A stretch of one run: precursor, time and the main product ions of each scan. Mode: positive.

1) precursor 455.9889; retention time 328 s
227.1759 999
199.1802 808
229.1541 340
228.1776 179
231.1701 160
213.1593 88
200.1823 80
185.1646 61
334.1526 59
232.1725 53
386.1987 50
406.4044 47
340.2582 40
385.0308 40
230.1568 38
212.1254 36
199.1318 32
245.1841 32

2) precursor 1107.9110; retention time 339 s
439.3554 999
421.3448 506
457.3649 377
440.3599 360
458.3687 232
422.3486 162
753.3541 153
381.3149 148
571.3979 146
553.3865 122
597.3770 107
753.8546 102
423.3599 98
1003.8057 97
572.3970 89
753.6071 89
615.3854 87
295.1028 85
1004.1378 83
259.0811 77
753.0999 77
339.0905 75
219.1764 69
409.3462 65
562.2917 61
1003.4720 60
1004.4697 60
403.3329 57

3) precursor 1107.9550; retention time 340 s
439.3555 999
421.3453 757
457.3661 366
440.3590 308
422.3484 176
458.3686 166
553.3856 139
259.0807 126
615.3883 117
753.1023 115
423.3564 111
381.3166 106
339.0916 105
571.3981 94
572.3992 93
1003.8039 90
321.0826 85
1004.1385 84
295.1005 79
813.4626 76
597.3757 73
215.1775 72
753.3524 71
409.3493 70
752.8516 70
800.3551 66
800.8502 65
633.3996 64

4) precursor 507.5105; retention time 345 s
245.1285 999
217.1338 804
263.1391 402
360.1904 347
392.1965 251
246.1329 185
218.1365 145
501.8800 98
393.2010 93
502.2128 89
502.5501 86
264.1418 85
361.1925 72
501.5467 51
410.2103 49
364.2023 40
494.7408 32
247.1346 27

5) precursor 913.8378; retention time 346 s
630.3230 999
631.3263 433
355.1967 382
426.2332 288
638.3856 235
539.3171 208
709.4218 182
729.3890 169
507.2589 140
256.1288 131
501.5505 125
710.4182 112
327.2026 112
356.2024 106
632.3325 106
508.2586 103
610.3919 99
502.2148 94
639.3881 92
501.8842 87
627.3997 76
398.2393 73
454.2626 73
612.3123 72
522.3000 70
730.3890 70
511.3290 67
752.3197 64

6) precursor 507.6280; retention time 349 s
245.1283 999
217.1331 728
263.1387 346
392.1960 286
360.1916 278
246.1324 171
218.1381 138
393.1997 106
502.5515 86
502.2079 67
501.5490 64
348.1910 55
220.0093 54
410.2064 52
361.1939 50
278.1875 44
321.1904 44
501.2202 43
489.2598 41
496.8811 40
502.8836 38
181.1512 37
264.1436 37
217.0804 36
411.2076 36
394.2019 35
317.1461 34
501.8837 34

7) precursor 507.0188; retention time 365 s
215.9975 999
212.1030 853
217.0817 846
425.2865 555
445.2386 555
217.9953 553
243.9917 538
317.1452 509
229.0814 462
286.1034 455
214.1547 453
198.1127 449
212.1388 433
325.2221 400
170.1183 357
280.1653 348
189.0863 339
301.0132 317
247.0914 314
428.2131 305
245.9904 303
262.0040 281
230.1131 274
380.2293 267
398.2358 263
268.0929 261
446.2388 261
285.9850 255

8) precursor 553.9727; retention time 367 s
227.1147 999
221.1286 742
231.1136 493
267.1100 410
249.1241 383
356.1552 377
390.2015 316
215.1393 302
243.1339 290
176.1074 262
344.1917 234
469.2365 185
249.0989 168
187.1433 159
345.1977 148
338.1467 133
209.1044 130
277.1189 126
326.1705 124
380.1892 111
470.2403 99
491.2521 89
499.2640 86
357.1577 85
221.1025 78
186.0916 75
228.1157 75
463.2546 75

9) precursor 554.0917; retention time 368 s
227.1143 999
221.1283 837
243.1339 509
249.1232 490
506.8869 452
506.2208 437
506.5538 378
356.1561 373
231.1137 341
507.2218 340
277.1185 319
390.2016 310
469.2402 290
338.1459 244
176.1073 227
215.1393 216
187.1444 205
267.1079 194
228.1157 179
507.5528 173
344.1865 163
250.1271 124
261.1592 124
222.1306 117
507.8854 109
380.1935 105
527.2581 104
249.0987 94

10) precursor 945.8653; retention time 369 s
439.3560 999
421.3441 592
440.3582 329
422.3475 212
457.3655 197
759.8305 166
423.3618 138
553.3883 114
597.3819 111
403.3328 108
571.3983 99
249.1221 93
458.3663 92
409.3450 89
858.4410 82
760.8320 80
517.3690 77
173.0819 72
759.3279 70
381.3131 69
441.3539 62
364.3070 61
405.3456 59
163.0595 56
269.2279 55
758.8250 54
339.0878 52
580.3674 52

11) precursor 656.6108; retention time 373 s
231.1129 999
344.1948 969
243.1336 896
277.1182 828
249.1235 793
491.2476 526
221.1285 456
215.1394 398
362.2067 335
345.1991 324
463.2543 280
295.1282 265
278.1200 246
408.2126 188
187.1438 177
232.1170 174
492.2496 149
250.1259 146
360.1535 128
166.0873 123
390.1977 116
316.2008 115
222.1312 113
409.2170 106
509.2603 100
244.1364 90
473.2361 82
296.1323 76

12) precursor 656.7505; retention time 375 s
243.1335 999
344.1956 933
231.1130 822
277.1184 748
249.1239 724
491.2471 629
215.1390 585
295.1269 421
345.1967 399
506.8936 386
221.1284 371
244.1364 295
408.2133 267
362.2047 261
463.2534 234
473.2363 200
250.1264 191
278.1202 142
390.2019 141
507.5590 134
492.2528 133
187.1437 130
378.1659 120
507.2264 110
316.2052 105
452.7179 105
409.2163 97
508.2256 85

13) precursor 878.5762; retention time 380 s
684.1970 999
392.1084 825
335.0877 736
666.1866 383
374.0984 355
685.2003 330
317.0764 254
393.1111 245
293.0979 245
667.1893 182
686.1967 175
702.2087 169
497.1512 153
311.1063 151
461.1283 139
394.1069 131
336.0903 119
375.1006 93
631.0004 93
479.1402 92
648.1736 92
614.8571 80
506.8893 74
614.3568 68
668.1864 65
770.8228 65
318.0764 63
641.1891 61

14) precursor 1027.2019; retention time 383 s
630.3226 999
631.3271 628
298.2126 251
751.4697 213
822.5059 210
426.2338 209
355.1964 190
397.2798 147
227.1776 116
729.3970 116
752.4774 112
256.1290 110
632.3229 109
800.4285 92
356.1987 91
398.2877 86
327.2011 83
612.3132 79
652.4063 78
703.3760 77
276.1331 75
595.3782 75
299.2130 68
525.3009 68
653.4036 68
553.3441 66
723.4829 62
459.0355 61

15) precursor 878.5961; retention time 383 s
684.1981 999
392.1083 973
335.0877 668
317.0771 646
374.0986 538
666.1860 475
293.0978 374
685.2021 290
393.1108 236
336.0904 195
686.1998 189
648.1758 166
667.1892 155
702.2114 154
497.1521 150
318.0788 142
479.1414 133
375.1010 132
311.1091 100
394.1050 100
668.1928 92
461.1365 85
337.0847 69
641.1972 69
703.2177 68
687.1950 67
487.1700 65
649.1791 65

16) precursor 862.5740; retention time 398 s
668.2040 999
392.1082 677
335.0871 603
374.0984 543
317.0761 463
650.1916 456
669.2051 399
463.1429 296
393.1118 287
481.1555 265
271.0611 208
594.0179 158
375.1012 156
686.2107 156
670.2026 139
608.1907 129
277.1033 127
604.6409 125
604.3047 124
607.1854 124
595.0232 113
336.0900 108
318.0795 102
651.1944 102
666.1891 101
445.1331 99
632.2527 96
625.1970 88

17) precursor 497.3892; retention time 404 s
335.0878 999
317.0773 886
318.0804 259
336.0901 207
346.1023 143
319.0691 98
337.0827 88
374.0978 70
299.0656 63
318.0580 56
375.1051 51
392.1058 49
347.1009 37

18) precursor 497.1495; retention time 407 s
317.0775 999
335.0878 374
318.0798 220
374.0973 145
336.0907 122
346.1037 101
319.0755 76
392.1116 56
299.0677 51
347.1060 43
375.0997 35
337.0819 29
497.1530 28
348.1084 22
267.1527 20
483.7485 20

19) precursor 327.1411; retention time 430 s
291.0620 999
292.0658 209
309.0726 163
293.0583 91
273.0513 77
208.9854 68
209.9903 63
237.0167 43
310.0748 40
249.0147 37
236.0063 36
250.0214 34
210.9906 33
234.9981 33
262.0172 30
311.0757 25

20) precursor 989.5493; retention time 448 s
171.1385 999
271.1174 685
189.1490 637
349.2211 445
253.1068 405
307.1379 391
281.1740 313
257.1017 296
239.0909 210
289.1279 187
172.1412 125
335.2060 123
272.1218 121
321.1560 121
293.1246 120
350.2247 111
308.1399 103
190.1521 97
161.0795 94
245.1023 90
282.1789 89
209.0795 72
258.1066 62
399.1667 62
273.1230 55
275.1149 54
317.1918 48
495.2740 42

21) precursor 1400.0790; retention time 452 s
321.1542 999
271.1173 335
307.1389 254
321.1898 196
439.1792 165
322.1577 155
431.1883 154
467.2094 118
481.2616 109
627.2828 100
467.2470 99
481.2277 99
253.1069 98
293.1228 77
453.1953 73
272.1205 69
308.1411 66
289.1282 61
641.3000 56
322.1971 55
323.1599 50
257.1020 50
482.2295 50
599.2515 49
161.0812 48
285.1314 47
435.1827 47
641.3375 44

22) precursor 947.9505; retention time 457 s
321.1541 999
271.1170 678
289.1276 406
321.1895 294
307.1382 276
253.1068 257
257.1016 242
322.1580 153
272.1218 146
161.1177 140
161.0820 139
239.0914 138
245.1022 117
303.1427 106
399.1638 99
431.1927 79
290.1340 75
177.0744 71
453.1969 70
253.1447 68
413.1780 67
322.1949 66
275.1096 65
308.1427 65
254.1093 64
227.0918 59
467.2115 56
215.0927 56

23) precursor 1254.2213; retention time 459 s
321.1540 999
271.1176 760
453.1951 509
307.1373 432
439.1789 425
253.1077 367
335.2054 350
293.1216 300
1121.5615 298
289.1296 283
257.1019 244
947.4698 244
1123.5475 238
961.4811 232
1122.5656 191
962.4849 184
171.1389 179
431.1912 179
467.2118 170
349.2214 162
243.0873 143
239.0921 139
957.5024 138
272.1213 127
258.1038 123
585.2388 120
399.1641 119
948.4634 115

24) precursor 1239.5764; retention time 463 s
321.1534 999
271.1173 391
439.1803 243
322.1565 241
307.1383 239
321.1909 229
431.1901 177
253.1066 164
467.2124 151
275.1107 120
322.1944 117
1107.5448 117
289.1266 116
257.1025 107
161.1180 104
481.2650 104
245.1017 101
243.0867 100
463.2164 85
1108.5464 84
1221.9946 83
453.1970 82
432.1867 81
307.1731 79
417.1738 77
1175.8350 73
258.1043 70
253.1458 64

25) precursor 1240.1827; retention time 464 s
321.1545 999
271.1175 364
321.1900 324
307.1385 242
439.1798 203
322.1572 165
253.1067 152
467.2106 123
289.1279 122
431.1894 107
257.1018 81
481.2267 69
275.1125 69
322.1929 66
272.1210 64
293.1220 63
481.2626 61
303.1435 53
627.2853 45
453.1953 42
440.1827 42
245.1016 40
243.0853 40
308.1409 40
239.0911 39
161.1172 39
417.1755 39
599.2521 35

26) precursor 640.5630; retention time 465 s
321.1542 999
271.1177 371
439.1799 370
467.2103 208
307.1387 192
431.1878 191
481.2641 191
321.1907 165
239.0887 129
289.1286 129
482.2646 128
627.2849 110
253.1062 102
481.2227 92
449.2016 89
171.1385 88
591.2627 87
519.1736 82
257.0997 79
613.2683 77
261.0996 71
467.2428 71
599.2515 71
258.1021 69
243.0870 66
322.1552 66
595.2596 65
453.2004 64

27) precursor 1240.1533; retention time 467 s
321.1548 999
271.1177 367
321.1901 280
307.1386 230
439.1802 212
322.1572 147
467.2112 134
253.1070 131
289.1274 108
431.1897 100
257.1016 69
275.1118 59
293.1227 58
481.2267 56
322.1927 52
481.2628 51
440.1829 50
272.1208 50
453.1952 47
303.1429 43
627.2851 39
243.0866 38
225.0757 36
239.0919 36
245.1018 36
308.1420 35
417.1753 34
399.1635 31

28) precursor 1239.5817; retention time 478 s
271.1178 999
453.1953 847
257.1017 536
293.1219 519
439.1795 478
239.0921 464
307.1383 456
253.1071 406
349.2226 334
243.0868 265
381.1534 260
417.1739 226
425.1637 217
321.1535 211
385.1481 206
431.1888 184
275.1121 182
399.1654 180
454.1982 173
289.1267 170
467.2141 161
403.1586 146
308.1410 146
272.1198 140
335.2064 113
171.1379 112
389.1434 109
563.2325 105

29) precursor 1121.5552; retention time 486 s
321.1543 999
271.1170 890
307.1387 460
453.1957 351
257.1014 334
289.1276 330
253.1069 320
239.0913 266
171.1384 251
335.2057 209
293.1229 200
322.1564 172
189.1484 162
245.1024 141
431.1896 140
272.1210 139
417.1735 138
275.1125 131
399.1628 117
467.2104 112
349.2209 107
281.1749 86
454.1992 78
161.0811 69
290.1310 65
308.1418 62
258.1048 61
172.1421 58

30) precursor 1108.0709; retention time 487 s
321.1544 999
271.1176 515
321.1898 297
307.1381 249
253.1077 210
289.1279 145
322.1577 134
257.1019 101
431.1910 88
467.2110 88
272.1212 88
161.1181 85
239.0916 75
303.1429 66
245.1020 65
322.1941 62
308.1419 49
253.1434 46
417.1750 43
161.0813 40
399.1633 37
481.2623 35
323.1593 33
432.1923 32
307.1746 28
449.2011 28
285.1336 27
481.2251 26

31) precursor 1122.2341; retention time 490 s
321.1537 999
271.1173 646
307.1384 257
253.1066 246
257.1021 198
453.1933 189
349.2212 175
171.1376 152
239.0925 138
431.1876 132
289.1276 130
467.2126 119
272.1219 117
245.1011 115
321.1883 115
417.1738 112
322.1573 108
189.1485 94
161.0806 92
293.1202 91
275.1124 88
308.1405 82
381.1502 72
217.1043 65
399.1626 65
303.1413 60
258.1065 59
254.1112 58

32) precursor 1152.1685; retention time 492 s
321.1537 999
337.1475 451
271.1166 430
307.1387 298
253.1076 175
289.1289 174
322.1578 162
349.2201 147
323.1350 143
171.1390 137
272.1202 135
308.1418 93
338.1501 91
431.1897 90
497.2210 86
245.1035 84
467.2135 81
303.1442 80
287.1115 78
189.1476 74
301.1273 65
177.0754 58
365.2137 56
483.2063 53
447.1847 52
254.1107 51
463.2137 50
161.0793 49

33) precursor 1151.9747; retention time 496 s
321.1541 999
323.1330 537
271.1172 334
349.2212 315
171.1382 232
337.1477 142
189.1482 139
322.1573 135
483.2056 130
281.1740 110
324.1357 100
253.1080 99
307.1382 94
272.1206 68
350.2235 63
303.1442 58
289.1281 57
415.1568 55
161.0806 53
484.2117 51
433.1684 43
287.1122 42
285.1336 41
257.1022 36
172.1422 36
331.2102 36
413.1823 34
447.1824 33

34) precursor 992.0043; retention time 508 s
271.1167 999
321.1530 614
307.1378 610
337.1478 523
171.1386 405
289.1281 369
189.1495 343
239.0916 273
253.1068 273
349.2211 258
323.1331 209
245.1016 186
287.1132 175
272.1208 162
257.1010 161
338.1510 160
269.1013 158
161.0813 133
467.2093 133
322.1579 128
288.1134 118
254.1109 109
335.2046 109
290.1330 103
270.1080 93
281.1754 92
177.0738 87
221.0810 84

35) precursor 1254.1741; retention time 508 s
321.1530 999
307.1377 791
271.1179 765
349.2218 588
439.1800 565
253.1075 320
467.2099 283
289.1271 261
171.1383 246
257.1019 241
189.1471 224
417.1745 223
225.0747 216
350.2219 204
453.1923 190
322.1579 186
431.1885 176
275.1132 175
335.2053 172
239.0905 169
337.1496 169
243.0844 168
272.1215 147
281.1725 144
245.1007 141
308.1413 126
293.1215 123
279.1071 118

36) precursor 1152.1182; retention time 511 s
321.1531 999
337.1490 854
271.1171 723
349.2224 423
307.1387 412
253.1062 374
289.1275 355
171.1376 279
189.1493 217
323.1299 205
338.1529 205
287.1113 202
431.1888 192
272.1198 177
322.1571 155
257.1031 145
269.1002 140
399.1647 138
467.2096 132
281.1777 126
381.1509 126
239.0923 123
285.1327 121
447.1835 121
335.2068 106
301.1287 104
449.1972 101
432.1899 100

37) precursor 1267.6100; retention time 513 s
321.1539 999
271.1170 683
307.1383 524
349.2211 281
431.1902 279
253.1071 250
337.1486 237
321.1897 226
322.1564 222
289.1273 209
467.2104 200
439.1791 151
453.1962 147
257.1021 107
272.1215 106
417.1744 99
171.1376 98
303.1786 93
293.1238 85
399.1628 82
483.2069 80
335.2040 77
432.1953 73
449.1996 73
308.1409 72
481.2254 69
239.0928 68
287.1120 63

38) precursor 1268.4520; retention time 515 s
321.1543 999
271.1172 446
321.1897 313
307.1383 220
322.1578 149
253.1069 122
289.1281 114
431.1895 106
272.1211 99
467.2110 95
322.1927 63
481.2275 62
245.1013 59
303.1424 57
161.1179 55
853.3867 53
257.1017 48
481.2620 44
413.1803 44
323.1628 40
854.3879 39
399.1642 38
449.1993 35
307.1749 32
161.0800 30
308.1420 30
285.1337 30
835.3770 28

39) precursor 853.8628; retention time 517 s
835.3760 999
836.3763 540
817.3652 223
578.2592 191
837.3799 179
258.1240 174
596.2697 166
560.2459 155
420.1915 138
715.3399 108
438.2003 105
818.3717 101
579.2628 100
597.2725 100
315.1446 95
521.2387 91
649.2955 87
667.3085 84
764.3361 84
433.2181 77
403.1645 72
474.1996 70
807.3804 70
539.2474 66
561.2568 65
230.1279 65
561.2397 61
819.3708 58

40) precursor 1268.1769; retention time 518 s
321.1541 999
271.1175 352
307.1369 197
835.3794 185
322.1560 176
321.1898 169
349.2206 160
439.1762 148
467.2093 145
431.1878 141
253.1066 126
257.1028 124
289.1297 115
239.0921 110
854.3933 106
468.2152 105
836.3763 101
853.3860 92
481.2287 74
453.1991 73
641.2977 67
323.1582 66
254.1064 66
171.1375 63
161.0801 58
399.1682 54
432.1938 54
627.2800 53

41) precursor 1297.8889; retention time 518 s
321.1538 999
271.1172 404
349.2213 387
307.1381 211
322.1575 195
289.1277 161
171.1383 140
431.1904 134
189.1492 131
253.1060 120
467.2103 115
350.2244 95
481.2256 84
257.1012 77
365.2173 72
303.1422 70
272.1206 67
281.1747 65
509.2947 64
627.2844 59
323.1578 52
335.2058 46
449.1988 44
482.2304 43
239.0918 43
413.1794 42
308.1425 38
290.1312 36

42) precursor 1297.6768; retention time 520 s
321.1539 999
271.1177 488
349.2218 373
307.1392 274
322.1580 215
365.2166 171
253.1075 171
289.1283 150
189.1485 136
171.1385 134
431.1893 123
467.2109 108
481.2263 107
303.1439 103
239.0914 97
413.1788 91
335.2076 90
257.1015 89
350.2235 88
177.0769 77
281.1761 77
417.1752 76
285.1319 63
366.2204 63
449.1981 57
308.1389 53
468.2152 53
272.1214 52

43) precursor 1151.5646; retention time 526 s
321.1538 999
337.1483 665
271.1173 599
307.1385 493
171.1384 413
349.2214 400
189.1487 271
253.1060 251
287.1118 210
322.1569 209
289.1277 176
257.1016 126
269.1016 124
447.1829 117
245.1027 108
350.2252 103
467.2117 97
308.1422 92
431.1888 92
335.2053 85
172.1411 84
281.1740 82
338.1516 82
161.0817 81
272.1194 72
483.2042 71
497.2216 70
323.1327 64

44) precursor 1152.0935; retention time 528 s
321.1538 999
271.1175 650
337.1486 515
307.1381 448
349.2212 401
253.1065 277
287.1110 210
171.1380 192
289.1277 186
322.1569 156
335.2067 153
189.1492 150
257.1018 149
281.1738 144
431.1883 120
269.1015 116
239.0903 114
308.1425 108
467.2119 107
338.1511 103
272.1213 101
323.1324 84
447.1843 83
245.1022 80
350.2246 71
290.1309 56
161.0800 55
172.1414 53

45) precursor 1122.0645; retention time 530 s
321.1535 999
271.1177 792
307.1383 508
349.2221 472
253.1064 316
289.1280 274
257.1013 216
431.1901 199
467.2102 179
171.1375 167
453.1953 167
239.0916 165
189.1490 147
272.1216 135
293.1226 125
245.1022 122
399.1631 122
417.1748 99
322.1573 91
335.2055 89
281.1733 88
308.1418 88
350.2235 66
381.1545 63
275.1119 62
418.1780 61
468.2101 58
290.1316 58

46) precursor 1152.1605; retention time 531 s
321.1535 999
271.1174 867
337.1489 760
253.1071 469
307.1379 415
289.1274 392
349.2208 348
171.1380 326
323.1326 282
322.1568 221
269.1020 216
257.1032 195
189.1486 193
287.1121 179
447.1861 176
467.2134 169
431.1894 162
338.1524 151
239.0918 149
245.1027 138
308.1434 118
399.1633 116
272.1209 114
281.1745 112
497.2184 110
429.1731 97
432.1955 96
350.2245 95

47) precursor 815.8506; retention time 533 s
321.1535 999
271.1169 905
349.2207 411
307.1385 398
253.1068 388
245.1012 260
171.1380 255
257.1021 204
289.1260 188
467.2119 180
189.1492 175
239.0911 160
322.1586 140
281.1738 112
272.1204 111
431.1879 102
308.1416 98
303.1439 97
399.1648 94
481.2237 87
432.1932 84
350.2279 78
227.0939 76
179.0721 73
331.2110 72
254.1116 67
417.1776 65
275.1161 61

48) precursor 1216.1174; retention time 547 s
321.1534 999
241.0468 905
271.1167 885
511.1544 697
401.1197 634
351.0847 616
381.1541 610
253.1074 575
257.1014 428
561.1929 377
1121.5588 357
413.1798 298
671.2285 271
1169.0522 259
512.1587 257
254.1105 253
289.1262 245
417.1764 241
431.1905 235
349.2222 218
322.1581 200
189.1482 196
1122.5605 194
399.1628 192
493.1414 192
562.1929 192
977.3616 192
1168.5551 188

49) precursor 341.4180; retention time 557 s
324.1949 999
217.0975 843
188.0712 789
200.0715 510
202.0872 375
325.1992 295
196.1124 205
158.0615 162
240.1005 140
282.1862 120
268.2049 119
201.0732 114
210.1267 109
268.1320 101
194.0960 93
256.1319 93
222.0935 91
228.1018 71
218.1009 70
189.0748 68
254.1165 68
214.0835 62
211.1350 61
236.1433 60
238.1269 59
212.1076 56
171.0917 54
208.1103 52

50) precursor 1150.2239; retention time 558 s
321.1534 999
271.1176 289
349.2209 191
171.1375 147
322.1574 144
289.1275 140
307.1383 122
431.1921 113
189.1490 96
253.1066 94
285.1336 85
281.1766 84
341.2212 70
303.1420 65
217.0975 64
350.2246 62
257.1024 55
245.0994 53
467.2115 52
199.1685 49
1013.4507 48
272.1186 45
161.0795 42
481.2272 35
509.2959 35
337.1474 35
853.3740 34
1029.4154 32

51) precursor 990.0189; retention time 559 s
321.1546 999
171.1383 308
349.2213 249
271.1178 246
189.1490 188
322.1570 121
161.0804 113
172.1421 109
303.1438 94
289.1279 84
281.1748 67
272.1231 58
350.2248 55
190.1523 44
217.1063 42
239.0946 41
253.1083 39
282.1765 39
463.2172 39
159.0672 36
197.0827 34
285.1328 34
331.2115 33
307.1367 31
413.1821 31
260.1196 29
299.1841 29

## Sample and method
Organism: Sorangium cellulosum
Instrument: maXis 4G
Study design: Method development for SPL-MS2, a data acquisition approach for LC-MS2 of myxobacterial extracts, compared with standard auto-MS2. Two Sorangium cellulosum strains were grown in several media, and extracts pooled from three biological replicates were measured in technical triplicate, together with medium blanks.
Preparation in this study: Culture extracts (pools of three biological replicates) and medium blank extracts; LC-MS on maXis 4G qTOF, auto-MS2 versus SPL-MS2 acquisition.
Sample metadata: extract: culture extract; method: SPL-MS2; medium: H medium; strain: So ce38
Dataset: Sorangium cellulosum So ce38 and So ceGT47, various media, auto-MS2 and SPL-MS2
